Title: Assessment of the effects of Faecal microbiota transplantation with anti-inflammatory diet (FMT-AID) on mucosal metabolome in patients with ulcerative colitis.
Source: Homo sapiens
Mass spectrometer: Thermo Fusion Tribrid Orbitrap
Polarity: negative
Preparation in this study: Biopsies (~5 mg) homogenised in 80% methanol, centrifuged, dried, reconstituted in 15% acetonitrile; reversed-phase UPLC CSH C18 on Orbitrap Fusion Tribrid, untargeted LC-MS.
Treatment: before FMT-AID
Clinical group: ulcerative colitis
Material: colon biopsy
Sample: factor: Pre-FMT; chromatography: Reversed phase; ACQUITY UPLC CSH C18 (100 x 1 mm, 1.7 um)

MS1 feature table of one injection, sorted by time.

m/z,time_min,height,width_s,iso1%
273.0804,11.89,3.8e4,32,-
102.9333,11.89,3.5e4,41,-
172.9914,11.89,2.9e4,66,-
243.9470,11.89,2.8e4,52,-
288.9367,11.89,1.9e4,30,-
134.9217,11.89,1.8e4,59,-
100.9226,11.89,1.8e4,32,-
246.9366,11.89,1.7e4,44,-
311.9345,11.89,1.6e4,50,-
392.8699,11.89,1.5e4,34,-
518.2866,11.89,1.5e4,12,-
574.4230,11.89,1.3e4,9,-
104.9288,11.89,1.3e4,41,-
393.2410,11.89,1.2e4,68,-
208.9215,11.89,1.1e4,28,-
196.9219,11.89,1.0e4,39,-
388.8742,11.89,9.3e3,30,-
153.0192,11.89,8.9e3,20,-
114.9491,11.89,8.7e3,30,-
98.9390,11.92,1.2e5,75,-
440.8890,11.92,7.8e4,39,-
117.9189,11.92,7.8e4,73,-
259.0283,11.92,6.6e4,62,-
322.8869,11.92,6.5e4,30,-
133.9234,11.92,6.3e4,71,-
328.9038,11.92,4.7e4,28,-
390.8744,11.92,4.1e4,25,-
262.9119,11.92,2.5e4,34,-
324.8825,11.92,2.4e4,27,-
226.9660,11.92,2.4e4,52,-
434.8721,11.92,1.9e4,20,-
176.9520,11.92,1.7e4,37,-
156.9964,11.92,1.3e4,37,-
112.9877,11.92,1.2e4,11,-
243.0334,11.92,1.1e4,36,-
461.1589,11.92,1.0e4,20,-
452.8447,11.92,9.9e3,18,-
319.8896,11.92,8.4e3,28,-
464.3148,11.95,7.2e4,14,26
419.2397,11.95,2.9e4,14,-
458.8618,11.95,2.7e4,23,-
117.9248,11.95,2.4e4,73,-
502.8596,11.95,1.8e4,27,-
414.8898,11.95,1.6e4,32,-
474.1924,11.95,1.5e4,18,-
606.2749,11.95,1.4e4,32,-
460.8574,11.95,1.1e4,14,-
218.9635,11.95,1.0e4,21,-
528.2638,11.95,8.6e3,11,-
383.1538,11.95,8.4e3,14,-
301.6260,11.95,8.2e3,9,-
198.9227,11.98,1.1e5,12,-
154.9327,11.98,8.5e4,12,-
180.8620,11.98,8.0e4,14,-
260.9164,11.98,6.4e4,43,-
178.8650,11.98,6.3e4,14,-
266.9102,11.98,6.2e4,12,-
200.9196,11.98,5.7e4,14,-
134.8751,11.98,4.9e4,14,-
156.9296,11.98,4.7e4,14,-
202.9184,11.98,4.4e4,12,-
110.9428,11.98,4.3e4,11,-
188.8938,11.98,4.2e4,12,-
328.8807,11.98,3.4e4,14,-
268.9072,11.98,3.3e4,12,-
158.9284,11.98,3.2e4,14,-
91.0128,11.98,3.2e4,78,-
334.8977,11.98,3.0e4,12,-
144.9039,11.98,2.6e4,12,-
146.9008,11.98,2.6e4,12,-
166.9941,11.98,2.6e4,28,-
270.9059,11.98,2.5e4,12,-
258.8784,11.98,2.2e4,9,-
112.9398,11.98,2.1e4,12,-
182.8608,11.98,2.1e4,9,-
330.8776,11.98,2.0e4,12,-
174.8280,11.98,1.9e4,14,-
138.8708,11.98,1.6e4,12,-
336.8946,11.98,1.5e4,11,-
396.8681,11.98,1.5e4,14,-
114.9385,11.98,1.4e4,9,-
172.9579,11.98,1.3e4,14,-
332.8766,11.98,1.2e4,12,-
638.8345,11.98,8.9e3,27,-
168.8362,12.01,6.2e4,44,-
136.8721,12.01,5.9e4,14,-
154.9741,12.01,5.4e4,36,-
190.8908,12.01,4.0e4,14,-
182.8589,12.01,2.8e4,14,-
256.8814,12.01,2.4e4,11,-
402.8852,12.01,2.3e4,12,-
138.8691,12.01,2.1e4,14,-
330.8993,12.01,1.6e4,43,-
192.8898,12.01,1.3e4,11,-
184.8579,12.01,1.3e4,12,-
398.8867,12.01,1.1e4,18,-
318.8518,12.01,1.0e4,9,-
420.9068,12.01,9.2e3,27,-
324.8689,12.01,8.7e3,7,-
326.8658,12.01,8.4e3,7,-
264.9346,12.01,7.8e3,28,-
170.8332,12.04,9.4e4,44,-
172.8302,12.04,4.9e4,43,-
396.8912,12.04,2.4e4,32,-
148.9389,12.04,2.0e4,43,-
328.8896,12.04,1.8e4,36,-
327.9214,12.04,1.5e4,41,-
526.8490,12.04,1.2e4,39,-
421.2539,12.04,1.0e4,36,-
304.2364,12.04,1.0e4,69,-
159.9792,12.04,9.4e3,27,-
174.8290,12.07,1.9e4,39,-
287.6119,12.07,1.8e4,27,-
172.8320,12.07,1.7e4,46,-
582.8811,12.07,1.4e4,64,-
182.9000,12.07,1.4e4,27,-
445.2390,12.07,1.2e4,7,-
464.8785,12.07,1.0e4,21,-
482.8773,12.07,9.6e3,30,-
508.8765,12.10,3.9e4,43,-
260.9023,12.10,3.3e4,48,-
315.1274,12.10,1.7e4,27,-
159.9468,12.10,1.3e4,25,-
257.9191,12.10,1.2e4,69,-
644.8516,12.10,1.1e4,43,-
396.8771,12.10,8.9e3,25,-
295.2280,12.10,7.6e3,12,-
192.9934,12.13,6.9e4,27,-
446.9060,12.13,6.4e4,43,-
198.9316,12.13,5.2e4,37,-
246.0750,12.13,4.7e4,23,26
244.9716,12.13,4.6e4,21,-
231.0515,12.13,4.1e4,28,35
91.0131,12.13,3.7e4,9,-
384.9355,12.13,3.5e4,46,-
233.0573,12.13,2.2e4,30,-
297.0364,12.13,1.5e4,30,-
136.8944,12.13,1.5e4,32,-
236.0256,12.13,1.2e4,23,-
256.9917,12.13,1.0e4,12,-
334.9691,12.13,1.0e4,9,-
216.9767,12.13,1.0e4,18,-
240.0569,12.13,8.8e3,12,-
140.9859,12.16,9.2e4,59,-
152.9784,12.16,7.7e4,44,-
267.0440,12.16,6.0e4,28,31
270.9709,12.16,4.7e4,18,-
242.9759,12.16,4.0e4,20,-
368.8897,12.16,3.6e4,52,-
514.8935,12.16,3.3e4,37,-
185.0383,12.16,3.1e4,30,-
576.8640,12.16,2.4e4,43,-
130.9289,12.16,2.3e4,23,-
266.0180,12.16,2.0e4,25,-
204.9566,12.16,2.0e4,32,-
294.9537,12.16,1.9e4,32,-
238.0776,12.16,1.6e4,32,-
570.8471,12.16,1.5e4,28,-
248.0726,12.16,1.3e4,20,-
251.0309,12.16,1.3e4,18,-
266.0532,12.16,1.2e4,25,-
379.9219,12.16,1.2e4,23,-
164.9985,12.16,1.2e4,23,-
323.1248,12.16,1.2e4,18,-
266.9192,12.16,1.2e4,34,-
498.8478,12.16,1.0e4,37,-
233.0671,12.16,9.1e3,11,-
203.0866,12.16,9.0e3,14,-
266.0362,12.19,4.8e4,23,23
320.9533,12.19,1.8e4,21,-
436.8771,12.19,1.8e4,46,-
294.8854,12.19,1.5e4,68,-
250.8876,12.19,9.6e3,21,-
224.0619,12.19,9.6e3,18,-
240.0751,12.19,9.0e3,11,-
164.0352,12.19,7.0e3,18,-
230.9559,12.22,7.8e4,41,-
300.9023,12.22,4.4e4,76,-
452.9229,12.22,1.8e4,41,-
130.9474,12.22,1.4e4,48,-
222.9481,12.22,1.3e4,68,-
362.8728,12.22,1.2e4,59,-
339.8779,12.22,9.7e3,30,-
247.0647,12.22,9.6e3,21,-
181.9766,12.22,8.0e3,18,-
90.9941,12.25,3.8e4,28,-
238.9318,12.25,3.6e4,71,-
91.0134,12.25,3.1e4,16,-
254.0543,12.25,2.1e4,30,-
258.0205,12.25,1.7e4,28,-
284.8778,12.25,1.6e4,23,-
280.9380,12.25,1.4e4,41,-
112.9723,12.25,1.1e4,110,-
243.8900,12.25,1.0e4,36,-
197.0222,12.25,9.4e3,55,-
395.9086,12.25,9.1e3,21,-
283.2645,12.25,8.5e3,27,-
254.0725,12.25,7.6e3,12,-
312.8583,12.25,7.3e3,12,-
202.9970,12.28,6.8e4,32,15
150.9828,12.28,2.7e4,39,-
188.9028,12.28,1.7e4,36,-
374.9066,12.28,1.6e4,57,-
351.9050,12.28,1.6e4,41,-
253.9188,12.28,1.4e4,50,-
308.9164,12.28,1.0e4,41,-
442.8941,12.28,9.5e3,32,-
178.9632,12.28,9.0e3,48,-
177.9031,12.28,7.5e3,39,-
215.9218,12.31,7.3e4,28,-
232.9148,12.31,6.1e4,82,-
228.9603,12.31,4.4e4,39,-
306.9377,12.31,2.7e4,27,-
430.8603,12.31,1.3e4,68,-
370.8868,12.31,1.2e4,64,-
504.8647,12.31,1.2e4,50,-
185.9112,12.34,2.2e4,27,-
207.9676,12.34,1.9e4,44,-
280.1040,12.34,1.1e4,59,-
184.9503,12.34,8.7e3,23,-
566.8353,12.34,8.0e3,36,-
306.9192,12.37,2.9e4,59,-
257.0069,12.37,1.2e4,69,-
329.8492,12.37,1.0e4,39,-
314.8741,12.37,9.8e3,75,-
169.0142,12.37,9.5e3,46,-
282.0290,12.37,8.7e3,16,-
240.9288,12.40,1.3e4,69,-
202.9610,12.40,1.2e4,36,-
323.0288,12.40,9.8e3,36,-
131.9514,12.40,9.1e3,59,-
195.9533,12.40,8.8e3,39,-
235.8582,12.40,8.4e3,18,-
357.9220,12.40,7.9e3,21,-
104.9537,12.43,6.5e4,78,-
91.0128,12.43,4.1e4,14,-
349.9067,12.43,1.1e4,52,-
446.0721,12.43,1.0e4,39,-
290.8736,12.43,8.8e3,43,-
232.9319,12.43,8.5e3,16,-
336.8561,12.43,8.5e3,60,-
289.8955,12.43,8.1e3,23,-
331.8463,12.43,8.0e3,23,-
109.0293,12.46,7.0e3,11,-
119.9468,12.49,7.8e4,71,-
121.9439,12.49,2.8e4,71,-
136.8629,12.49,1.7e4,28,-
279.8666,12.49,1.4e4,44,-
299.9244,12.49,9.7e3,57,-
162.0488,12.49,8.9e3,27,-
210.9497,12.49,7.4e3,20,-
138.9800,12.52,2.6e4,86,-
201.8892,12.52,2.4e4,43,-
289.9341,12.52,1.8e4,46,-
233.8611,12.52,1.5e4,43,-
316.5318,12.52,1.1e4,46,-
225.0170,12.52,8.3e3,36,-
166.9243,12.55,5.6e4,87,-
92.9278,12.55,2.6e4,53,-
193.9519,12.55,2.6e4,66,-
281.8637,12.55,1.1e4,36,-
136.9323,12.55,8.2e3,52,-
94.9805,12.55,7.4e3,27,-
177.9569,12.58,3.4e4,66,-
174.8871,12.58,2.3e4,68,-
203.8863,12.58,1.6e4,46,-
325.5374,12.58,1.3e4,60,-
229.0120,12.58,8.9e3,63,-
223.8395,12.58,7.5e3,34,-
211.9180,12.61,5.3e4,60,-
91.0133,12.61,4.3e4,12,-
91.0019,12.61,4.1e4,7,-
221.8425,12.61,4.0e4,59,-
165.8943,12.61,1.6e4,73,-
547.9574,12.61,1.5e4,36,-
324.0372,12.61,1.0e4,39,-
344.0404,12.61,8.8e3,18,-
322.1145,12.63,2.2e4,91,-
213.9151,12.63,1.8e4,60,-
234.9119,12.63,1.8e4,80,-
209.8338,12.63,1.4e4,53,-
187.8737,12.63,1.4e4,63,-
136.9644,12.63,1.3e4,69,-
226.9963,12.63,1.2e4,71,-
324.5294,12.63,1.2e4,50,-
90.9971,12.63,9.2e3,14,-
333.0426,12.63,8.9e3,46,-
296.8904,12.63,7.8e3,30,-
215.8685,12.66,6.2e4,55,-
257.8193,12.66,6.0e4,43,-
219.8454,12.66,5.8e4,59,-
267.8481,12.66,5.0e4,59,-
207.8368,12.66,4.7e4,50,-
146.9232,12.66,3.4e4,12,-
219.9516,12.66,2.9e4,66,-
136.8630,12.66,2.2e4,44,-
154.8984,12.66,1.4e4,55,-
458.0777,12.66,1.1e4,50,-
269.8380,12.66,8.6e3,23,-
118.0508,12.66,8.5e3,41,-
223.9511,12.66,7.7e3,30,-
90.9940,12.69,5.0e4,30,-
169.8335,12.69,3.2e4,37,-
259.8163,12.69,2.3e4,44,-
112.9990,12.69,2.0e4,32,-
121.9045,12.69,1.2e4,79,-
164.8361,12.69,1.0e4,59,-
126.8809,12.69,9.5e3,52,-
269.8451,12.69,9.3e3,52,-
157.8629,12.69,7.8e3,20,-
221.0304,12.69,6.8e3,20,-
134.8647,12.72,4.8e4,64,-
167.8366,12.72,3.6e4,43,-
162.8390,12.72,3.2e4,64,-
189.8707,12.72,1.0e4,46,-
136.9097,12.72,1.0e4,57,-
267.0723,12.72,8.5e3,48,-
222.8861,12.72,7.7e3,18,-
169.0869,12.72,7.4e3,28,-
134.8945,12.75,1.1e5,66,-
265.8510,12.75,7.4e4,57,-
205.8397,12.75,5.0e4,44,-
136.8916,12.75,3.5e4,64,-
317.8305,12.75,2.3e4,60,-
125.8730,12.75,1.8e4,57,-
94.9249,12.75,1.8e4,53,-
207.0147,12.75,1.3e4,68,-
146.9829,12.75,1.0e4,73,-
213.8798,12.75,1.0e4,50,-
171.8317,12.75,9.3e3,12,-
137.0355,12.75,7.4e3,34,-
255.8222,12.78,5.7e4,48,-
163.8973,12.78,5.0e4,73,-
315.8334,12.78,3.5e4,59,-
119.9074,12.78,3.3e4,71,-
135.8946,12.78,1.4e4,62,-
127.8701,12.78,1.2e4,53,-
438.5667,12.78,1.1e4,50,-
132.8677,12.81,7.9e4,70,-
160.8419,12.81,3.6e4,55,-
221.0104,12.81,1.1e4,30,-
134.8659,12.84,2.7e4,70,-
185.8750,12.84,1.0e4,32,-
155.8655,12.84,9.9e3,39,-
305.0183,12.84,8.5e3,41,-
174.0020,12.84,7.4e3,62,-
217.8656,12.87,4.1e4,55,-
146.9232,12.87,2.9e4,9,-
153.8685,12.87,1.7e4,55,-
171.8319,12.87,9.8e3,25,-
100.9258,12.87,8.7e3,41,-
197.8079,12.87,8.4e3,34,-
170.8708,12.90,1.9e4,75,-
489.5715,12.93,1.5e4,27,-
143.9352,12.93,1.0e4,44,-
497.5690,12.93,8.7e3,27,-
172.8679,12.96,1.1e4,71,-
137.8989,12.96,9.4e3,43,-
281.8544,12.96,8.3e3,59,-
327.8593,12.99,1.9e4,70,-
477.5660,12.99,1.2e4,41,-
170.9441,12.99,1.1e4,29,-
149.0454,12.99,8.4e3,14,-
182.9000,12.99,7.0e3,21,-
343.8674,13.02,1.1e4,50,-
492.8056,13.02,6.8e3,7,-
667.0925,13.05,2.5e4,70,-
173.5395,13.05,1.3e4,16,-
297.8619,13.05,9.0e3,45,-
174.9812,13.05,7.0e3,29,-
91.0131,13.11,4.4e4,11,-
146.9232,13.11,2.9e4,14,-
113.0606,13.11,8.4e3,20,-
225.0170,13.14,7.5e3,20,-
184.8897,13.14,7.4e3,20,-
140.0117,13.23,8.0e3,57,-
361.8724,13.26,7.8e3,66,-
379.8209,13.26,6.9e3,36,-
196.0615,13.26,6.8e3,30,-
289.9357,13.26,6.8e3,34,-
91.0128,13.29,4.1e4,9,-
173.1183,13.29,9.5e3,59,-
393.8498,13.29,8.7e3,48,-
489.5713,13.32,8.0e3,13,-
162.9823,13.35,7.6e3,18,-
143.9352,13.44,1.4e4,22,-
388.8740,13.47,7.4e3,36,-
574.7601,13.50,7.6e3,30,-
91.0056,13.53,3.4e4,9,-
90.9940,13.56,4.2e4,7,-
89.0150,13.56,1.2e4,75,-
90.9948,13.62,3.8e4,9,-
112.9990,13.65,2.1e4,39,-
255.2331,13.65,7.1e3,14,-
91.0131,13.68,4.2e4,14,-
155.0461,13.71,7.6e3,30,-
146.9232,13.76,3.0e4,46,-
112.9990,13.91,2.1e4,16,-
